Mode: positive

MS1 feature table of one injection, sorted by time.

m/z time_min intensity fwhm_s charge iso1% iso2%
586.475 16.67 2.4e1 6 - - -
687.576 16.67 1.9e1 4 - - -
186.150 16.67 1.6e1 5 - - -
507.436 16.67 1.2e1 5 - - -
630.531 16.68 4.2e1 2 - - -
665.612 16.68 4.0e1 3 - - -
614.516 16.68 3.4e1 4 - - -
694.605 16.68 3.2e1 6 - - -
443.296 16.68 3.1e1 5 - - -
638.172 16.68 2.7e1 8 - - -
520.436 16.68 2.3e1 3 - - -
679.638 16.68 2.3e1 7 - - -
685.564 16.68 2.2e1 5 - - -
639.167 16.68 2.2e1 5 - - -
452.384 16.68 1.3e1 7 - - -
617.087 16.68 1.2e1 5 - - -
722.519 16.68 1.1e1 5 - - -
612.139 16.69 5.0e1 8 - - -
273.157 16.69 3.7e1 4 - - -
429.217 16.69 2.9e1 3 - - -
279.147 16.70 5.1e1 4 - - -
129.990 16.70 4.1e1 26 - - -
656.552 16.70 3.1e1 5 - - -
614.131 16.70 1.8e1 3 - - -
436.323 16.71 5.6e1 7 - - -
678.628 16.71 4.7e1 11 - - -
563.492 16.71 3.4e1 3 - - -
510.451 16.71 2.7e1 8 - - -
611.455 16.71 2.0e1 2 - - -
359.222 16.71 1.3e1 5 - - -
526.487 16.72 3.8e1 4 - - -
666.636 16.72 3.1e1 4 - - -
430.890 16.72 2.9e1 9 - - -
630.540 16.73 4.6e1 9 - - -
588.494 16.73 4.4e1 12 - - -
674.596 16.73 4.3e1 2 - - -
663.582 16.73 3.6e1 4 - - -
672.579 16.73 3.2e1 6 - - -
112.018 16.73 9.1e0 4 - - -
441.282 16.73 3.4e1 3 - - -
215.114 16.73 2.2e1 5 - - -
523.472 16.73 2.1e1 3 - - -
532.442 16.73 2.0e1 7 - - -
595.545 16.74 4.3e1 4 - - -
487.334 16.74 2.8e1 5 - - -
698.596 16.74 2.4e1 5 - - -
587.474 16.74 2.2e1 5 - - -
401.917 16.74 1.5e1 4 - - -
527.494 16.74 1.4e1 5 - - -
158.964 16.75 4.6e1 39 - - -
688.606 16.75 4.0e1 4 - - -
593.530 16.75 3.9e1 3 - - -
182.188 16.75 3.3e1 12 - - -
624.149 16.75 3.1e1 6 - - -
639.163 16.75 2.1e1 5 - - -
625.165 16.75 2.0e1 6 - - -
613.476 16.75 1.9e1 5 - - -
124.086 16.75 1.2e1 4 - - -
144.985 16.76 4.3e1 3 - - -
637.573 16.76 4.2e1 6 - - -
547.442 16.76 2.8e1 4 - - -
746.642 16.76 2.1e1 3 - - -
498.459 16.76 2.0e1 5 - - -
756.639 16.76 1.6e1 5 - - -
530.798 16.76 1.3e1 3 - - -
243.108 16.76 1.2e1 4 - - -
656.542 16.77 3.6e1 11 - - -
577.492 16.77 3.5e1 4 - - -
663.598 16.77 3.3e1 3 - - -
615.505 16.77 3.2e1 11 - - -
229.133 16.77 2.9e1 3 - - -
689.587 16.77 2.8e1 4 - - -
625.595 16.77 2.6e1 7 - - -
589.506 16.77 2.4e1 4 - - -
597.582 16.77 2.1e1 3 - - -
535.469 16.77 2.0e1 5 - - -
766.646 16.77 1.6e1 3 - - -
623.571 16.78 4.1e1 12 - - -
574.487 16.78 3.3e1 5 - - -
575.472 16.78 2.7e1 4 - - -
326.860 16.78 1.5e1 10 - - -
550.484 16.79 4.8e1 13 - - -
576.498 16.79 4.3e1 5 - - -
536.482 16.79 3.6e1 4 - - -
512.473 16.79 2.9e1 4 - - -
494.433 16.79 2.6e1 10 - - -
544.442 16.79 2.3e1 3 - - -
537.868 16.79 1.6e1 5 - - -
331.193 16.79 9.1e0 3 - - -
441.269 16.79 3.4e1 4 - - -
691.613 16.79 2.6e1 6 - - -
628.521 16.80 4.2e1 9 - - -
273.154 16.80 3.6e1 5 - - -
522.462 16.80 3.3e1 14 - - -
229.131 16.80 3.2e1 5 - - -
659.566 16.80 3.1e1 6 - - -
399.266 16.80 2.6e1 2 - - -
587.486 16.80 1.8e1 6 - - -
112.089 16.80 1.7e1 9 - - -
602.517 16.81 4.4e1 9 - - -
563.482 16.81 4.1e1 4 - - -
548.473 16.81 3.9e1 3 - - -
406.307 16.81 1.6e1 5 - - -
583.442 16.81 1.3e1 7 - - -
538.495 16.82 5.5e1 12 - - -
658.577 16.82 4.6e1 4 - - -
540.506 16.82 4.4e1 6 - - -
732.647 16.82 3.4e1 3 - - -
661.583 16.82 3.0e1 4 - - -
718.649 16.82 2.8e1 6 - - -
401.911 16.82 2.4e1 8 - - -
821.472 16.82 1.6e1 3 - - -
124.088 16.82 1.3e1 4 - - -
158.966 16.83 4.7e1 4 - - -
598.572 16.83 2.5e1 5 - - -
754.645 16.83 1.2e1 4 - - -
633.557 16.84 4.3e1 16 - - -
706.637 16.84 3.2e1 3 - - -
725.601 16.84 2.4e1 6 - - -
217.103 16.84 2.3e1 4 - - -
603.517 16.84 4.7e1 7 - - -
686.580 16.84 3.2e1 4 - - -
663.578 16.84 3.2e1 3 - - -
586.484 16.84 2.9e1 3 - - -
629.523 16.84 2.8e1 6 - - -
685.580 16.84 2.6e1 7 - - -
170.095 16.84 1.8e1 13 - - -
562.496 16.85 4.1e1 3 - - -
589.499 16.85 3.4e1 6 - - -
215.121 16.85 3.1e1 9 - - -
600.505 16.85 3.0e1 6 - - -
671.566 16.85 2.9e1 11 - - -
561.465 16.85 2.5e1 4 - - -
712.612 16.85 2.3e1 8 - - -
509.452 16.85 1.2e1 6 - - -
554.516 16.86 4.8e1 6 - - -
746.674 16.86 2.3e1 7 - - -
545.435 16.86 1.8e1 5 - - -
690.607 16.87 5.1e1 4 - - -
567.514 16.87 4.1e1 5 - - -
548.478 16.87 3.5e1 8 - - -
560.465 16.87 3.4e1 5 - - -
579.523 16.88 3.6e1 4 - - -
687.588 16.88 2.5e1 6 - - -
667.524 16.88 2.4e1 4 - - -
701.606 16.88 2.1e1 5 - - -
508.901 16.88 1.0e1 7 - - -
576.507 16.89 4.9e1 3 - - -
619.538 16.89 4.6e1 6 - - -
581.532 16.89 3.5e1 4 - - -
539.484 16.89 3.0e1 12 - - -
558.467 16.89 2.2e1 7 - - -
338.326 16.89 1.9e1 2 - - -
111.024 16.89 1.5e1 7 - - -
550.490 16.90 5.2e1 5 - - -
443.301 16.90 3.8e1 5 - - -
525.483 16.90 2.2e1 4 - - -
186.149 16.90 1.9e1 4 - - -
466.406 16.90 1.5e1 4 - - -
441.276 16.90 5.0e1 8 1 33 -
672.584 16.90 5.0e1 17 - - -
393.271 16.90 4.3e1 4 - - -
631.534 16.90 3.9e1 8 - - -
668.546 16.90 3.4e1 5 - - -
717.644 16.90 1.9e1 6 - - -
617.527 16.91 4.1e1 7 - - -
647.561 16.91 3.7e1 4 - - -
684.566 16.91 3.2e1 5 1 56 -
584.572 16.91 3.1e1 9 - - -
512.467 16.91 2.4e1 4 - - -
362.912 16.91 1.9e1 5 - - -
509.442 16.91 1.7e1 5 - - -
749.629 16.91 1.5e1 4 - - -
699.563 16.91 1.4e1 5 - - -
609.563 16.92 4.5e1 3 - - -
562.480 16.92 4.3e1 7 - - -
430.888 16.92 3.1e1 4 - - -
627.501 16.92 2.6e1 8 - - -
875.593 16.92 1.1e1 5 - - -
680.594 16.93 4.5e1 4 - - -
686.591 16.93 4.3e1 8 - - -
391.259 16.93 4.1e1 8 - - -
591.510 16.93 3.9e1 4 - - -
621.386 16.93 3.2e1 3 - - -
543.092 16.93 2.7e1 4 - - -
613.589 16.93 1.4e1 5 - - -
537.126 16.94 5.5e1 4 - - -
644.545 16.94 4.8e1 7 - - -
706.626 16.94 4.7e1 3 - - -
593.529 16.94 4.2e1 8 - - -
673.607 16.94 2.2e1 5 - - -
525.475 16.94 2.0e1 5 - - -
186.144 16.94 1.8e1 13 - - -
731.658 16.94 1.7e1 4 - - -
197.975 16.94 1.7e1 10 - - -
506.429 16.94 1.6e1 6 - - -
170.091 16.94 1.3e1 9 - - -
605.532 16.95 4.5e1 4 - - -
616.525 16.95 4.5e1 4 - - -
672.573 16.95 4.1e1 5 - - -
